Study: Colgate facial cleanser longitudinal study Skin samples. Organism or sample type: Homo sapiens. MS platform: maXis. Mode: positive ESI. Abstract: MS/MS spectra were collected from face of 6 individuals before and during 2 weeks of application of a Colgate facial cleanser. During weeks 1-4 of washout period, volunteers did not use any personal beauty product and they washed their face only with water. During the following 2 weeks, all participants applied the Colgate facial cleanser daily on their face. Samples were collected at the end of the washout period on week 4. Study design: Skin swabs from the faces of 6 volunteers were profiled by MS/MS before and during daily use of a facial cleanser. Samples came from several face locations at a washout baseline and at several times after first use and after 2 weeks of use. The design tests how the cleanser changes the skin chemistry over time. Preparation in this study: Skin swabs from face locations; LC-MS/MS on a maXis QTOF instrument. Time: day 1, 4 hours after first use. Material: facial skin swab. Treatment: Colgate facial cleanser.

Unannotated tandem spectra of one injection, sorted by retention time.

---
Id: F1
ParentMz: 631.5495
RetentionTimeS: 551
mass: [87.0428, 136.0919, 192.1814, 227.1997, 241.2180, 242.2174, 253.2214, 255.2327, 256.2348, 269.2468, 270.2487, 271.2648, 282.2467, 283.2636, 284.2731, 301.2747, 373.2887, 631.5565]
rel_int: [7, 6, 8, 44, 18, 7, 15, 100, 31, 65, 8, 11, 6, 51, 6, 7, 6, 7]

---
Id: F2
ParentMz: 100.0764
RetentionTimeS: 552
mass: [99.0571, 99.7970, 100.0772, 100.1188]
rel_int: [26, 17, 100, 34]

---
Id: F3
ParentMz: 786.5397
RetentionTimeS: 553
mass: [117.0944, 123.0901, 124.0870, 125.0827, 233.1742, 383.1487, 384.1458, 439.2070, 495.2639, 496.2714, 551.3308, 552.3322, 607.3858, 608.3921, 663.4538, 664.4533, 665.4528, 786.5319]
rel_int: [8, 5, 100, 10, 9, 8, 5, 23, 28, 5, 30, 16, 14, 13, 70, 30, 8, 11]

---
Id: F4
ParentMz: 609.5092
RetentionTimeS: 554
mass: [116.0767, 151.0806, 157.1268, 161.0913, 169.1195, 217.1962, 221.1930, 235.1042, 253.2056, 265.2484, 269.2481, 271.2479, 281.2442, 371.1049, 589.5346, 595.5284, 606.4789, 609.5055]
rel_int: [6, 5, 5, 5, 10, 5, 5, 6, 7, 6, 7, 6, 10, 8, 6, 5, 7, 100]

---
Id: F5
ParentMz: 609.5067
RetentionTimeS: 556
mass: [117.0954, 123.0774, 124.0862, 133.0840, 160.1277, 165.1610, 168.0542, 169.1321, 185.1350, 217.1903, 250.2852, 281.2494, 285.0193, 311.2847, 312.2664, 421.4203, 607.3965, 609.5110]
rel_int: [5, 5, 6, 10, 6, 7, 7, 10, 6, 8, 7, 5, 11, 6, 5, 5, 6, 100]

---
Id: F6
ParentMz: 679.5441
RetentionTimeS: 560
mass: [173.1520, 227.1972, 233.1767, 240.1634, 255.2337, 292.2144, 327.0870, 439.2127, 495.2669, 496.2647, 551.3271, 567.3168, 597.9518, 608.4024, 663.4452, 664.4537, 677.4128, 679.5488]
rel_int: [6, 12, 14, 6, 13, 6, 7, 6, 8, 7, 12, 5, 11, 6, 22, 9, 7, 100]

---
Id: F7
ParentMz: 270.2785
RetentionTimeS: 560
mass: [85.1038, 97.1046, 113.0558, 172.1169, 172.1704, 191.1461, 214.1585, 226.2112, 228.2405, 233.1488, 249.1511, 251.1957, 270.2746]
rel_int: [26, 54, 14, 29, 25, 47, 37, 30, 22, 17, 14, 59, 100]

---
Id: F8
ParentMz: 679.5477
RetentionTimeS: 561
mass: [101.0983, 115.1088, 117.0918, 159.1379, 163.1160, 173.1536, 175.1337, 233.1751, 437.1968, 439.2019, 493.2594, 495.2577, 551.3340, 597.9533, 607.3867, 663.4453, 664.4446, 679.5469]
rel_int: [5, 6, 8, 7, 6, 14, 12, 8, 6, 9, 6, 9, 7, 13, 6, 14, 9, 100]

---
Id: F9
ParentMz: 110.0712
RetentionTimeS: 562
mass: [110.0507, 110.0713, 110.1044]
rel_int: [15, 100, 21]

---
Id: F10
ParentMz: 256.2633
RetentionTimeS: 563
mass: [139.0759, 162.1312, 171.0683, 179.0676, 179.1071, 195.1397, 211.0979, 241.1745, 256.2670]
rel_int: [16, 12, 7, 13, 11, 6, 8, 10, 100]

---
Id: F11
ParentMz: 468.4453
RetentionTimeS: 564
mass: [118.0883, 127.1054, 155.1044, 157.0851, 158.0994, 175.0432, 175.1353, 212.2010, 226.2183, 227.2192, 228.2036, 241.2138, 244.2233, 245.2288, 268.2482, 268.2674, 297.0818, 434.4609]
rel_int: [6, 5, 5, 6, 5, 5, 4, 5, 100, 13, 5, 5, 45, 14, 5, 5, 4, 4]

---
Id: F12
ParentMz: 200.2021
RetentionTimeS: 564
mass: [103.0434, 137.9608, 200.2028]
rel_int: [12, 18, 100]

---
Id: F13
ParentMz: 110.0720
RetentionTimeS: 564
mass: [109.0770, 109.0994, 110.0721]
rel_int: [33, 6, 100]

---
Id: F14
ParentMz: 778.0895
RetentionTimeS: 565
mass: [175.1333, 227.1986, 241.2162, 269.2490, 283.2628, 291.2057, 297.9342, 317.9376, 349.2618, 429.9497, 541.9592, 561.9697, 579.9907, 693.9933, 694.9883, 736.0363, 737.0419, 778.0800]
rel_int: [8, 12, 7, 15, 10, 5, 5, 12, 6, 6, 7, 7, 8, 100, 18, 40, 12, 31]

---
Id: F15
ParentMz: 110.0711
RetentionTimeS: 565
mass: [109.0757, 110.0718]
rel_int: [30, 100]

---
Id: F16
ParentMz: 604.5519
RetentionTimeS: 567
mass: [195.1298, 227.2028, 241.2168, 251.2050, 255.2310, 256.2339, 269.1922, 269.2493, 270.2609, 281.2580, 282.1097, 283.2637, 284.2709, 348.2833, 419.3404, 543.4811, 587.5196, 604.5460]
rel_int: [27, 33, 48, 23, 72, 32, 20, 100, 44, 39, 29, 75, 40, 20, 34, 27, 22, 31]

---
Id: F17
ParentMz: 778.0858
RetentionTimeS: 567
mass: [175.1331, 212.1719, 218.9643, 244.9249, 255.2266, 269.2471, 297.9378, 309.2817, 337.9506, 389.9539, 429.9538, 541.9617, 561.9749, 693.9922, 694.9996, 736.0439, 737.0434, 778.0880]
rel_int: [9, 6, 7, 9, 10, 20, 7, 9, 11, 7, 10, 14, 10, 100, 11, 40, 9, 30]

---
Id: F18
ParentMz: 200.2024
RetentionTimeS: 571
mass: [97.0609, 98.0616, 158.0242, 171.1541, 200.2011]
rel_int: [13, 5, 11, 10, 100]

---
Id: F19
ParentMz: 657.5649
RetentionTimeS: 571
mass: [87.0452, 175.1353, 229.2098, 253.2159, 265.2157, 267.2315, 279.1610, 281.2492, 282.2516, 283.2621, 295.2625, 297.2462, 309.2956, 340.3624, 424.3772, 476.3554, 654.6182, 655.5127]
rel_int: [9, 9, 9, 27, 10, 9, 7, 100, 14, 12, 24, 7, 9, 8, 9, 12, 11, 20]

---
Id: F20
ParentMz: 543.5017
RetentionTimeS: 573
mass: [123.1214, 175.1418, 187.1469, 214.1886, 227.2002, 229.2163, 237.2160, 241.2179, 255.2339, 269.2503, 270.2539, 283.2660, 295.2370, 301.2627, 313.1336, 385.2643, 524.4993, 527.4797]
rel_int: [10, 7, 8, 6, 19, 6, 6, 6, 69, 100, 14, 21, 9, 5, 6, 5, 9, 5]

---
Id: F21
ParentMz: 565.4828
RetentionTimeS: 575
mass: [109.0785, 117.0916, 127.1457, 245.1996, 263.2411, 282.2840, 287.2495, 310.3062, 311.3256, 328.3344, 339.2874, 377.2844, 419.1851, 453.3251, 547.5114, 562.5881, 563.3210, 565.4774]
rel_int: [3, 3, 3, 3, 5, 9, 2, 15, 4, 3, 3, 3, 3, 3, 2, 3, 4, 100]

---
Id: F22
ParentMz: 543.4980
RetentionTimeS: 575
mass: [117.0694, 127.0766, 151.0961, 213.1858, 227.2002, 228.2027, 229.2136, 241.2131, 255.2301, 256.2316, 269.2488, 270.2460, 271.2570, 283.2616, 284.2925, 297.2696, 305.2697, 543.4984]
rel_int: [6, 6, 6, 7, 18, 13, 6, 21, 100, 38, 51, 8, 6, 29, 9, 6, 6, 7]

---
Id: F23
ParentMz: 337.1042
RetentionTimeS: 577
mass: [109.1016, 110.0761, 153.1338, 157.1332, 170.1523, 177.1108, 183.1059, 217.0415, 277.2342, 279.1686, 291.2013, 304.2979, 319.1857, 321.3209, 335.1950, 337.1006]
rel_int: [39, 46, 34, 48, 13, 41, 25, 28, 27, 34, 43, 11, 20, 40, 20, 100]

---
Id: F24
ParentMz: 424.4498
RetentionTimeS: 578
mass: [87.0440, 105.0356, 107.0847, 123.0820, 156.1143, 163.1458, 167.1815, 173.1448, 175.1568, 179.1133, 180.9931, 183.1358, 206.2023, 255.0770, 293.1169, 405.3018, 409.3838, 424.4538]
rel_int: [6, 6, 6, 5, 6, 6, 7, 5, 7, 5, 15, 6, 5, 7, 9, 6, 9, 100]

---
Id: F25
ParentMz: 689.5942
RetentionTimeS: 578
mass: [115.0735, 117.0931, 135.1150, 163.1539, 227.2008, 241.2145, 255.2320, 256.2375, 269.2482, 283.2619, 284.2659, 285.2755, 309.2755, 312.2918, 388.3088, 686.4993, 687.5220, 689.6017]
rel_int: [4, 4, 4, 5, 7, 8, 100, 22, 30, 69, 23, 6, 8, 5, 5, 4, 5, 7]

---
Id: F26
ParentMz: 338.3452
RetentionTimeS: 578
mass: [111.1131, 141.1268, 150.9371, 177.1691, 185.0202, 272.0515, 281.1091, 281.2556, 311.1822, 319.1981, 321.2615, 338.3420]
rel_int: [14, 16, 3, 15, 22, 15, 18, 12, 24, 24, 13, 100]

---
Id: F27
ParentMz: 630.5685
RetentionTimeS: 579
mass: [95.0834, 185.1494, 219.2106, 247.1679, 253.2135, 254.2168, 267.2292, 281.2507, 282.2523, 295.2621, 297.2658, 309.2801, 310.2805, 404.3105, 431.3406, 613.5323, 614.5648, 630.5643]
rel_int: [7, 6, 7, 6, 11, 6, 21, 100, 23, 18, 6, 12, 7, 7, 6, 8, 8, 40]

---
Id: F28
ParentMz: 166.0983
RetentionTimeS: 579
mass: [123.0787, 124.0957, 148.1377, 166.0972]
rel_int: [17, 12, 9, 100]

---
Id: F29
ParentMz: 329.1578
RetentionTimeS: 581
mass: [85.0688, 93.0678, 107.0829, 111.0793, 155.1013, 171.1383, 179.1113, 197.0799, 251.1632, 277.1773, 310.3085, 327.2432, 327.3079, 329.1586]
rel_int: [20, 18, 24, 13, 23, 17, 4, 20, 17, 17, 19, 25, 13, 100]

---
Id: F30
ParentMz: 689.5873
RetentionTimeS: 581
mass: [157.1226, 177.1103, 177.1670, 209.1874, 241.2160, 245.1425, 255.2360, 256.2388, 269.2498, 281.0530, 283.2646, 291.2274, 311.2903, 333.1410, 371.1027, 389.3393, 686.5556, 687.5198]
rel_int: [12, 14, 13, 15, 23, 12, 54, 30, 51, 10, 100, 15, 14, 10, 17, 14, 11, 11]

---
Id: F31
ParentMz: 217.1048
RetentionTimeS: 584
mass: [139.0826, 217.1065]
rel_int: [44, 100]

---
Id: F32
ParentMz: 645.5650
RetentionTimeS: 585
mass: [103.0522, 111.1215, 117.0862, 236.9509, 241.2457, 253.2204, 255.2305, 256.2341, 269.2492, 270.2609, 283.2628, 284.2724, 309.2781, 373.2934, 373.3210, 387.3208, 463.3654, 625.5992]
rel_int: [6, 5, 5, 5, 4, 7, 100, 24, 49, 5, 96, 11, 8, 5, 5, 6, 5, 5]

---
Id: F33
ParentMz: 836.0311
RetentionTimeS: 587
mass: [113.0948, 217.9622, 219.2079, 233.1716, 248.9122, 255.2323, 283.2630, 300.9283, 309.2829, 333.1113, 472.9469, 501.0186, 550.5276, 635.9556, 655.9764, 675.9720, 808.0064, 836.0428]
rel_int: [14, 17, 15, 17, 14, 35, 28, 16, 23, 14, 19, 16, 14, 14, 16, 17, 64, 100]

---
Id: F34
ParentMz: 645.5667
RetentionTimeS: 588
mass: [89.0587, 117.0910, 133.0858, 226.1293, 255.2326, 256.2388, 259.2407, 269.2513, 271.2238, 281.2499, 283.2632, 284.2666, 285.2803, 297.2776, 305.1501, 310.2857, 323.2037, 642.5352]
rel_int: [7, 7, 5, 5, 100, 10, 5, 21, 8, 6, 69, 29, 12, 5, 8, 6, 6, 6]

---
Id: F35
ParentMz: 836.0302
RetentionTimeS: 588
mass: [117.0922, 138.0892, 175.9902, 219.1318, 233.1685, 260.9961, 284.2805, 295.1966, 389.3278, 432.9284, 583.9742, 620.2534, 675.9857, 676.9913, 790.9956, 807.9890, 808.0585, 836.0332]
rel_int: [16, 13, 14, 13, 13, 14, 14, 24, 21, 13, 16, 13, 18, 16, 15, 18, 14, 100]

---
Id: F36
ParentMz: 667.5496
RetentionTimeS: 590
mass: [99.0799, 113.0627, 147.0791, 183.0950, 234.1746, 250.2118, 263.2388, 280.2613, 284.2644, 299.0702, 312.2940, 314.1126, 329.2159, 430.0808, 646.6383, 664.6303, 665.6326, 667.5466]
rel_int: [6, 6, 6, 6, 7, 6, 7, 17, 8, 9, 5, 7, 6, 8, 14, 13, 9, 100]

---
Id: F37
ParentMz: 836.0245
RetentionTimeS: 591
mass: [87.0418, 233.1728, 247.1712, 267.9503, 269.2450, 299.9271, 339.9426, 348.9660, 411.9653, 431.8930, 452.9374, 461.1768, 606.4517, 673.9877, 675.9916, 808.0069, 809.0013, 836.0344]
rel_int: [22, 20, 20, 26, 15, 29, 15, 13, 17, 13, 12, 15, 11, 9, 41, 52, 29, 100]

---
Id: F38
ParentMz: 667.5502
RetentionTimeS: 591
mass: [136.1212, 227.1991, 263.2418, 268.2597, 269.2406, 280.2585, 281.2582, 284.2668, 293.2184, 295.1181, 338.9356, 371.1009, 398.3741, 426.3993, 647.6068, 664.6173, 665.6338, 667.5465]
rel_int: [15, 10, 14, 9, 9, 37, 17, 9, 12, 10, 10, 13, 11, 21, 17, 81, 28, 100]

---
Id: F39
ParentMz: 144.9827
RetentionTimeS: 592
mass: [85.0618, 101.0674, 103.9534, 121.9667, 127.0767]
rel_int: [77, 71, 22, 100, 40]

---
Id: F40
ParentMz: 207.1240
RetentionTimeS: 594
mass: [149.0779, 165.1154, 166.0968]
rel_int: [20, 100, 27]

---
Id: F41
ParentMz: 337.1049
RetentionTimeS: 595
mass: [80.9491, 109.0956, 119.0827, 123.0821, 124.0600, 160.9818, 165.0883, 181.0705, 198.1778, 209.1876, 295.1050, 316.1433, 321.3251, 322.3152, 335.1429, 335.1981, 335.2229, 337.1055]
rel_int: [3, 5, 4, 3, 3, 5, 3, 3, 3, 2, 2, 3, 2, 2, 4, 3, 2, 100]

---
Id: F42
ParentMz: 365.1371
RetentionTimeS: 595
mass: [90.9750, 129.9856, 158.9548, 177.0921, 186.0381, 191.0714, 209.0821, 214.0442, 219.0327, 226.9505, 238.1014, 243.1024, 264.0821, 279.1565, 298.8752, 318.1762, 349.2030, 365.1349]
rel_int: [4, 4, 5, 5, 4, 4, 4, 4, 4, 10, 4, 4, 4, 3, 5, 4, 4, 100]

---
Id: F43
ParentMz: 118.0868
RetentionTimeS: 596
mass: [80.9381, 118.0861]
rel_int: [5, 100]

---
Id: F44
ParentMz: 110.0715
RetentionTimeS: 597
mass: [109.0764, 109.1220, 110.0512, 110.0716]
rel_int: [20, 2, 4, 100]

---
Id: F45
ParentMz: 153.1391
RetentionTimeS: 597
mass: [144.9818, 153.1405]
rel_int: [4, 100]

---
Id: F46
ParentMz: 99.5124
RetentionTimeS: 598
mass: [87.0032, 88.0040, 90.9474, 92.8587, 96.0112, 97.0102]
rel_int: [36, 27, 54, 8, 29, 100]

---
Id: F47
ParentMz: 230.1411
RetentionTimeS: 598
mass: [102.0623, 120.9656, 131.0827, 146.9917, 147.9484, 165.9623, 182.0992, 187.9847, 189.9706, 190.0937, 190.9388, 190.9833, 205.9655, 209.9338, 213.8944, 230.1411]
rel_int: [8, 5, 5, 5, 7, 7, 9, 5, 1, 5, 4, 7, 6, 5, 6, 100]

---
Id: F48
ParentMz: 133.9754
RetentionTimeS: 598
mass: [94.0382, 94.9418, 110.9144, 115.9638, 116.9733, 117.9619, 123.9682, 128.9381, 131.9755, 133.9752]
rel_int: [10, 8, 8, 100, 10, 11, 10, 13, 12, 76]

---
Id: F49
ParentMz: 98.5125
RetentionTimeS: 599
mass: [87.0037, 88.0048, 88.9727, 90.0080, 90.9493, 92.9515, 96.0101, 97.0090]
rel_int: [100, 19, 5, 11, 5, 6, 26, 36]

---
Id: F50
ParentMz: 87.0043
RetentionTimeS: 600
mass: [85.9631]
rel_int: [100]

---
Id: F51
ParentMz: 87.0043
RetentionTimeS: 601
mass: [87.0045]
rel_int: [100]

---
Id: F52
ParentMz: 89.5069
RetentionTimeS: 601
mass: [78.0004, 87.0040, 88.0057]
rel_int: [5, 100, 4]
